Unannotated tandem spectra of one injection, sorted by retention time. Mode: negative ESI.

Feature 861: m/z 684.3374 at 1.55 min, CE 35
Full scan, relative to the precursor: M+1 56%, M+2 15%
big peaks (25-100%)	112.9848, 147.3019, 147.3116, 147.3213, 173.4022, 173.4119
mid-size peaks (5-25%)	80.6028, 147.2921, 147.3307, 147.3752, 187.6530, 197.1136, 285.6564, 324.5452, 351.1982

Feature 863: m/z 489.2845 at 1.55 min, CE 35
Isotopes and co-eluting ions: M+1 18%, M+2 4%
big peaks (25-100%)	68.9952, 112.9849

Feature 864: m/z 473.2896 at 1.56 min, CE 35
big peaks (25-100%)	68.9952, 112.9850

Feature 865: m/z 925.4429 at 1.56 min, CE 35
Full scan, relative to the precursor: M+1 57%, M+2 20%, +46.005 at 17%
big peaks (25-100%)	925.4431
mid-size peaks (5-25%)	94.0498, 119.1598, 122.0271, 126.9396, 139.0184, 231.1758, 262.2488, 350.8041, 379.9397, 452.2505, 478.0702, 533.9504, 678.5289, 861.4438

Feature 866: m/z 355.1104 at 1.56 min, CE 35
big peaks (25-100%)	68.9952, 112.9849
mid-size peaks (5-25%)	147.1042, 155.9892, 197.1177, 199.9326, 341.8465, 343.0954
small peaks (0-5%)	63.0603, 269.9573

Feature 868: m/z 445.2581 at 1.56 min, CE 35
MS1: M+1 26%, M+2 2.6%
big peaks (25-100%)	68.9952, 112.9849

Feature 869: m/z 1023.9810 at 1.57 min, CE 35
big peaks (25-100%)	101.0771, 112.0094, 134.8534, 136.1022, 144.0860, 211.1962, 222.2775, 263.9905, 303.9440

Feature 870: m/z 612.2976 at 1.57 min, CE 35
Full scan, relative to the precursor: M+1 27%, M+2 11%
big peaks (25-100%)	112.9850
mid-size peaks (5-25%)	129.8286, 375.2336, 488.3070, 515.8752
small peaks (0-5%)	127.0534, 143.0737, 291.6947, 541.0860, 606.1357

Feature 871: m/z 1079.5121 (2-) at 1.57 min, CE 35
big peaks (25-100%)	173.4026, 173.4118, 833.6232, 1100.3524
mid-size peaks (5-25%)	157.8365, 188.8829, 189.3097, 223.3123, 224.2161, 235.0721, 236.1152, 275.7204, 280.6005, 283.6012, 499.3716

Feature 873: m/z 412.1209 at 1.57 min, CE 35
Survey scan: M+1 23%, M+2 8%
big peaks (25-100%)	68.9952, 112.9849

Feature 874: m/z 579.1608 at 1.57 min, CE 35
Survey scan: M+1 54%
big peaks (25-100%)	112.9850
mid-size peaks (5-25%)	129.9286, 327.0540, 549.8735

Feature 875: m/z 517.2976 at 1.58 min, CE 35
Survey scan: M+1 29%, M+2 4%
big peaks (25-100%)	112.9850
small peaks (0-5%)	168.0020, 186.1047, 420.4490, 448.3167

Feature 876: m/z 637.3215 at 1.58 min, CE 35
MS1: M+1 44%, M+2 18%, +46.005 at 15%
big peaks (25-100%)	112.9850
mid-size peaks (5-25%)	78.1018, 148.8526, 196.9920, 212.8262, 464.1366

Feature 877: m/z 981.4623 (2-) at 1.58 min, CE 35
big peaks (25-100%)	173.4073, 981.4591
mid-size peaks (5-25%)	191.7807, 205.9651, 291.5737, 420.9670, 496.9439, 633.5726, 935.4636, 957.9853

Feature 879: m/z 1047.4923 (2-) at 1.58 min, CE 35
big peaks (25-100%)	173.4014, 173.4111, 1001.4769, 1917.3755
mid-size peaks (5-25%)	169.4410, 171.7486, 198.2880, 212.5415, 212.7827, 231.6632, 270.7228, 275.6883, 287.7134, 406.4059, 511.0753, 538.2041, 732.8419, 943.3961, 977.9966, 1263.0590, 1350.9480, 1546.2170, 1916.6919

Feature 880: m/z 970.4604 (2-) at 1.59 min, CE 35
big peaks (25-100%)	173.4022, 173.4119, 924.4423
mid-size peaks (5-25%)	158.4911, 167.5932, 173.3606, 174.2049, 260.0713, 272.8263, 283.2311, 344.3120, 779.9710, 851.8686, 923.9637, 970.4580, 1106.7799, 1223.8389, 1500.2727, 1638.3306

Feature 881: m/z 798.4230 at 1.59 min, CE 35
big peaks (25-100%)	112.9849, 170.0751, 432.9212
mid-size peaks (5-25%)	96.1013, 98.9080, 99.8885, 104.9350, 106.9095

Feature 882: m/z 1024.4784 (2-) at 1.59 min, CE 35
big peaks (25-100%)	173.4077
mid-size peaks (5-25%)	158.0495, 172.3372, 180.0161, 196.8015, 209.1350, 259.1552, 650.5667, 729.4870, 741.3927, 795.3749, 808.3325, 976.6779, 978.0035, 978.4698, 1000.9908, 1001.4866, 1097.5327, 1320.5885, 1917.3051

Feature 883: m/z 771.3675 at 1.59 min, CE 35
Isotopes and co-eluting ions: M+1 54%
big peaks (25-100%)	391.7436, 507.1692, 592.4337, 714.5568, 771.3668
mid-size peaks (5-25%)	103.1312, 112.9850, 127.8505, 160.9635, 178.1646, 205.8244, 339.2606

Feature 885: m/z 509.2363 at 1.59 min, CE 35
big peaks (25-100%)	112.9850, 218.8040, 509.2342
mid-size peaks (5-25%)	108.9962, 308.3115, 310.7444

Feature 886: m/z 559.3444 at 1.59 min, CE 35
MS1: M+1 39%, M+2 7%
big peaks (25-100%)	112.9850
small peaks (0-5%)	113.9883

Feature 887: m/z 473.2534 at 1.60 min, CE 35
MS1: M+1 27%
big peaks (25-100%)	68.9952, 112.9849

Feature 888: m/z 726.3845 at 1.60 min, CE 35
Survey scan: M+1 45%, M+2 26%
big peaks (25-100%)	112.9857
mid-size peaks (5-25%)	84.9759, 205.9478, 222.8101, 252.9547, 355.1558, 681.3524

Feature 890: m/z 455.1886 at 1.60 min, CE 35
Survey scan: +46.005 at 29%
big peaks (25-100%)	68.9952, 112.9850
mid-size peaks (5-25%)	409.2411
small peaks (0-5%)	76.0463, 89.1101, 91.0323, 162.8382, 166.9904, 206.8378, 381.1926, 436.8885

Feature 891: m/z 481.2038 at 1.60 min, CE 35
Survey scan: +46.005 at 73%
big peaks (25-100%)	68.9953, 112.9850
mid-size peaks (5-25%)	88.0727, 97.9380, 104.0034, 168.0221, 277.7002, 367.2122

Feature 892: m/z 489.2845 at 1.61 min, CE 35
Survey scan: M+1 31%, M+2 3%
big peaks (25-100%)	68.9952, 112.9850

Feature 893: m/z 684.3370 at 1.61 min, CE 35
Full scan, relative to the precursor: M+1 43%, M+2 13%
big peaks (25-100%)	112.9848
small peaks (0-5%)	277.8051, 577.7034, 579.3115, 638.3326

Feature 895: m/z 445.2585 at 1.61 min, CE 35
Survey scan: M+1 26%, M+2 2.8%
big peaks (25-100%)	68.9952, 112.9849

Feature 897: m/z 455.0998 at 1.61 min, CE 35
big peaks (25-100%)	68.9952, 112.9850
small peaks (0-5%)	391.2330, 409.2433

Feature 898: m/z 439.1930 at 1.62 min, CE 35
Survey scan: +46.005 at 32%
big peaks (25-100%)	68.9952, 112.9849, 173.4017, 173.4114
mid-size peaks (5-25%)	142.3782
small peaks (0-5%)	76.8156, 100.7802, 125.5541, 335.4978, 413.7515

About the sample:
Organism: Homo sapiens
MS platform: Obitrap ID-X Tribrid
Clinical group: deceased body donor
Method: HILIC, negative ESI, metabolomics
Material: tibial bone
Decomposition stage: Fresh
Time: 2-10 days (fresh, pre-placement)
Dataset: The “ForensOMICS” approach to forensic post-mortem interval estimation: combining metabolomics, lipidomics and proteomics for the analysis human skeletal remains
